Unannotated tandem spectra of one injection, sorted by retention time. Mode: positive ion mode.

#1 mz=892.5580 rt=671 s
66.0531: 2%
74.0971: 75%
147.1856: 12%
152.9437: 2%
181.1900: 3%
183.1624: 100%
185.1590: 16%
292.2274: 9%
294.2252: 4%
303.3378: 3%
401.2941: 25%
402.3461: 3%
403.2907: 15%
777.3049: 3%

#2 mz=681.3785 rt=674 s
57.0706: 3%
74.0971: 100%
75.1005: 5%
96.0788: 3%
132.0554: 26%
134.0523: 11%
183.1626: 4%
198.1502: 2%
205.1443: 5%
241.1202: 3%
243.1186: 3%
352.1834: 3%

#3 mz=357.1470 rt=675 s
74.0970: 11%
124.1258: 3%
233.2639: 3%
260.8742: 3%
357.1469: 100%

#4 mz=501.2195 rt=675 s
74.0970: 100%
81.0705: 5%
210.1852: 11%
446.0290: 5%

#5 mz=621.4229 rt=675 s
74.0971: 100%
147.1857: 10%
183.1624: 57%
185.1594: 14%
216.8544: 4%

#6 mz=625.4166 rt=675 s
57.0704: 3%
70.0572: 2%
74.0970: 100%
75.1004: 3%
119.8591: 2%
147.1858: 9%
154.1227: 4%
171.0138: 5%
183.1624: 23%
185.1595: 34%
209.0594: 2%
303.3230: 7%
318.8232: 3%

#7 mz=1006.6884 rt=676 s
74.0971: 100%
183.1627: 3%
218.9684: 7%
386.2711: 11%
459.3621: 17%
689.4451: 2%

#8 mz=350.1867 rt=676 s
55.9404: 5%
74.0971: 100%
96.0788: 19%
132.0553: 80%
165.0631: 6%

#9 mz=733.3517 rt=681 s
57.0706: 5%
74.0970: 100%
75.1003: 8%
76.0582: 5%
147.1856: 7%
183.1627: 32%
184.1648: 6%
185.1594: 15%
186.1631: 9%
218.8934: 16%
303.3320: 6%
630.2281: 5%

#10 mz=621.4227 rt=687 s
50.9670: 5%
69.0952: 5%
74.0971: 100%
147.1860: 11%
183.1626: 33%
185.1593: 8%
465.3714: 7%
621.4266: 18%

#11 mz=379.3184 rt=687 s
74.0829: 4%
217.0973: 12%
217.1231: 22%
220.8201: 5%
379.3177: 100%

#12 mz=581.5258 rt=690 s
57.0706: 12%
74.0971: 100%
75.9763: 6%
117.8422: 5%
182.1537: 17%
214.1805: 37%
217.2262: 33%

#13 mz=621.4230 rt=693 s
74.0971: 100%
147.1855: 10%
166.0311: 5%
183.1626: 49%
185.1600: 6%
218.0712: 17%
218.0971: 13%
303.3220: 10%
309.2719: 6%

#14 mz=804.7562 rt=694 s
56.0502: 4%
69.0704: 3%
74.0972: 10%
109.1020: 5%
137.0957: 3%
154.1228: 47%
186.1491: 100%
418.3677: 3%
450.3922: 4%

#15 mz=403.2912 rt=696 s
74.0971: 100%
80.9481: 12%
110.9966: 5%
183.1618: 11%
210.0917: 4%
215.8105: 5%
230.2750: 5%
303.3291: 7%

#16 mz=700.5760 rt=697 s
55.0794: 4%
57.0705: 5%
74.0971: 23%
80.0702: 4%
80.9488: 4%
109.9111: 3%
154.1225: 52%
186.1490: 100%
303.3127: 6%
303.3449: 6%
346.2140: 5%
357.1473: 4%

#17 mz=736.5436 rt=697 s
57.0707: 11%
74.0971: 100%
327.0813: 3%
339.2003: 2%
357.1469: 3%
383.1424: 4%
414.0176: 3%
439.2018: 5%
495.2672: 11%
551.3253: 5%
607.3904: 2%

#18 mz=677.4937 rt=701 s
57.0706: 3%
74.0971: 100%
132.0558: 3%
303.3330: 4%
357.1472: 2%
542.1162: 13%
574.1030: 2%

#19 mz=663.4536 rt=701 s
55.0284: 4%
57.0706: 28%
74.0971: 5%
75.0846: 3%
108.0547: 3%
147.1165: 3%
327.0775: 40%
383.1410: 54%
439.1360: 5%
439.2031: 66%
495.2659: 100%
504.2907: 3%
551.3286: 40%
607.3890: 7%
663.4626: 18%

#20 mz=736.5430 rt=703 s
57.0706: 13%
74.0970: 100%
327.0778: 2%
383.1406: 4%
439.2032: 7%
495.2657: 11%
551.3287: 5%
607.3905: 4%

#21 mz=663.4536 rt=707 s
57.0707: 17%
60.9399: 5%
68.9442: 6%
74.0971: 10%
77.0199: 7%
129.9877: 8%
195.0157: 7%
224.7533: 9%
327.0781: 39%
383.1418: 47%
439.2033: 59%
477.2366: 6%
495.2661: 100%
551.3293: 40%
607.3898: 10%
663.4625: 44%

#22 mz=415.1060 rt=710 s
58.9416: 2%
80.9484: 24%
82.9456: 4%
259.7362: 2%
303.3228: 3%
318.9906: 2%
322.0631: 2%
357.1471: 100%
357.1989: 4%
379.3806: 2%
398.1742: 4%

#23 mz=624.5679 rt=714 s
57.0707: 11%
74.0971: 100%
74.9327: 2%
80.9486: 6%
90.9774: 6%
121.1430: 2%
151.8991: 2%
158.9650: 3%
216.8639: 3%
216.9233: 4%
217.0002: 19%
226.1805: 6%
226.9522: 5%
259.1888: 3%
303.3282: 7%
313.3058: 2%
376.8376: 3%

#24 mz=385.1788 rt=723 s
74.0969: 10%
119.0828: 10%
385.1811: 100%

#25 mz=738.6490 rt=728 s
74.0971: 14%
112.0841: 4%
213.1353: 4%
303.3087: 9%
303.3425: 6%
357.1462: 7%
415.9919: 5%
457.3769: 63%
738.6485: 100%

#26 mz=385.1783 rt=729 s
74.0971: 73%
89.0455: 8%
193.9944: 9%
276.0481: 8%
385.1795: 100%

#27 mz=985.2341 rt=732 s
73.0474: 19%
91.0579: 19%
122.0509: 5%
167.0558: 18%
169.0527: 6%
208.2092: 4%
225.0425: 7%
227.0419: 6%
239.0937: 9%
240.0945: 6%
241.0924: 7%
299.0622: 10%
300.0628: 11%
301.0605: 12%
302.0604: 7%
346.9755: 4%
359.0279: 6%
360.0267: 8%
361.0246: 10%
363.0252: 6%
424.3257: 4%
536.8128: 5%
643.5300: 5%
985.2372: 100%

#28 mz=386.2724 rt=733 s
57.0706: 14%
74.0972: 100%
89.0467: 5%
297.9552: 5%

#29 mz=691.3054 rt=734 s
57.0706: 3%
74.0970: 18%
87.1017: 3%
117.9275: 3%
134.1605: 3%
187.9494: 3%
206.1660: 3%
303.3353: 5%
357.0947: 4%
357.1468: 100%
357.1977: 4%
691.2977: 8%

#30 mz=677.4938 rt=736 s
57.0707: 4%
59.0134: 2%
74.0971: 100%
80.9482: 3%
92.9339: 2%
194.8724: 2%
218.0006: 14%
241.0735: 2%
303.3182: 4%
357.1478: 10%
553.3143: 3%
566.7409: 2%

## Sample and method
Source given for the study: environmental samples
MS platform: Q Exactive HF
Study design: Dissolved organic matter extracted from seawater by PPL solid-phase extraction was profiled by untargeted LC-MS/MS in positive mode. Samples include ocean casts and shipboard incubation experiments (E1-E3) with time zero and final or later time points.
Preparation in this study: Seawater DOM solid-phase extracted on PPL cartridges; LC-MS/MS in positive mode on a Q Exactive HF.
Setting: incubation experiment E2
Extract: PPL solid-phase extraction
Material: seawater dissolved organic matter
Method: LC-MS/MS positive mode, Q Exactive HF
Title: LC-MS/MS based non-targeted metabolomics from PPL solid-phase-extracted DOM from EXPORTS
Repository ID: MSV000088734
